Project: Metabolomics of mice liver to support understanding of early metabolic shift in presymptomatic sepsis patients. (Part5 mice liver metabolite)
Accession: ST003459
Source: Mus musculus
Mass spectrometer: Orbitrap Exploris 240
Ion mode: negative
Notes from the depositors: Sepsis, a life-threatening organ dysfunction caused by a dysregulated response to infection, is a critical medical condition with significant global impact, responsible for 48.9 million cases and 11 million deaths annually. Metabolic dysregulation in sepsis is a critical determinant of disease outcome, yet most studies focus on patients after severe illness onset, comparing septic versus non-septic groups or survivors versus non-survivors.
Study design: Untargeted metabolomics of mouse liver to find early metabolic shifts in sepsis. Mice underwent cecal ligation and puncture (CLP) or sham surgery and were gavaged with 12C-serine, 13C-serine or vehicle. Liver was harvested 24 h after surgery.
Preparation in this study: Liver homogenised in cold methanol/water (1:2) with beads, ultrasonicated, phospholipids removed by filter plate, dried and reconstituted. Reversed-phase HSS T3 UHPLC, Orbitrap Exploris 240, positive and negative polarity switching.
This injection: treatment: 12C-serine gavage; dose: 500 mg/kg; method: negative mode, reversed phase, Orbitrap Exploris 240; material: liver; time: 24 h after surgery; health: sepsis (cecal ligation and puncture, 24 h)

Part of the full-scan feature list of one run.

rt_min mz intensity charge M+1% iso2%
11.27 290.890 3.3e4 - - -
11.27 766.695 3.3e4 - - -
11.27 561.866 3.2e4 - - -
11.30 248.922 3.4e4 - - -
11.31 624.755 5.2e4 - - -
11.33 102.934 8.4e4 - - -
11.33 519.778 3.9e4 - - -
11.33 417.848 3.7e4 - - -
11.33 418.846 3.5e4 - - -
11.33 512.830 3.3e4 - - -
11.34 162.934 3.5e4 - - -
11.35 793.691 3.9e4 - - -
11.35 130.984 3.6e4 - - -
11.36 657.717 3.9e4 - - -
11.36 539.825 3.7e4 - - -
11.36 342.854 3.6e4 - - -
11.36 550.799 3.4e4 - - -
11.37 155.897 4.6e4 - - -
11.37 489.826 3.9e4 - - -
11.37 398.887 3.5e4 - - -
11.37 426.828 3.3e4 - - -
11.38 147.939 3.6e4 - - -
11.38 466.796 3.2e4 - - -
11.38 276.896 3.2e4 - - -
11.39 358.841 5.2e4 - - -
11.39 308.864 4.6e4 - - -
11.39 357.922 4.3e4 - - -
11.39 507.876 3.9e4 - - -
11.39 294.880 3.8e4 - - -
11.39 536.211 3.7e4 - - -
11.39 860.679 3.5e4 - - -
11.40 579.812 4.6e4 - - -
11.40 238.858 4.0e4 - - -
11.42 556.720 3.8e4 - - -
11.42 117.000 3.4e4 - - -
11.43 576.863 4.5e4 - - -
11.43 257.920 4.2e4 - - -
11.43 594.838 4.0e4 - - -
11.43 327.906 3.3e4 - - -
11.44 468.816 3.6e4 - - -
11.44 350.858 3.4e4 - - -
11.44 218.868 3.2e4 - - -
11.45 544.819 3.9e4 - - -
11.45 474.781 3.4e4 - - -
11.45 293.178 3.3e4 - - -
11.46 233.890 3.2e4 - - -
11.47 418.846 3.9e4 - - -
11.47 204.974 3.5e4 - - -
11.48 297.925 3.6e4 - - -
11.48 173.876 3.2e4 - - -
11.49 102.934 9.0e4 - - -
11.49 384.874 4.2e4 - - -
11.49 464.803 4.0e4 - - -
11.50 270.971 4.9e4 - - -
11.50 170.833 3.7e4 - - -
11.50 672.780 3.6e4 - - -
11.52 557.871 5.0e4 - - -
11.52 597.790 3.5e4 - - -
11.54 162.934 4.2e4 - - -
11.54 624.707 4.2e4 - - -
11.54 199.887 4.1e4 - - -
11.54 288.936 3.5e4 - - -
11.54 156.895 3.3e4 - - -
11.55 266.896 4.1e4 - - -
11.56 199.894 4.6e4 - - -
11.56 171.947 3.3e4 - - -
11.57 417.849 3.6e4 - - -
11.57 141.936 3.5e4 - - -
11.58 271.228 5.3e4 - - -
11.58 104.929 4.7e4 - - -
11.58 477.778 3.4e4 - - -
11.59 147.942 3.7e4 - - -
11.60 669.749 3.4e4 - - -
11.61 182.902 4.2e4 - - -
11.61 101.981 3.7e4 - - -
11.62 159.887 4.2e4 - - -
11.63 672.780 3.7e4 - - -
11.64 324.908 3.2e4 - - -
11.66 223.901 1.4e5 - - -
11.66 219.951 1.3e5 - - -
11.66 418.846 3.4e4 - - -
11.66 357.922 3.3e4 - - -
11.66 344.864 3.2e4 - - -
11.67 462.878 7.0e4 - - -
11.67 339.233 4.2e4 - - -
11.67 261.881 3.9e4 - - -
11.67 756.741 3.8e4 - - -
11.68 218.952 4.2e4 - - -
11.68 89.941 3.8e4 - - -
11.68 343.893 3.6e4 - - -
11.68 778.711 3.5e4 - - -
11.69 219.951 1.1e5 - - -
11.69 793.690 4.3e4 - - -
11.69 131.944 4.0e4 - - -
11.69 181.907 3.5e4 - - -
11.69 235.827 3.3e4 - - -
11.70 276.896 3.8e4 - - -
11.70 218.868 3.5e4 - - -
11.70 407.879 3.3e4 - - -
11.71 256.867 4.4e4 - - -
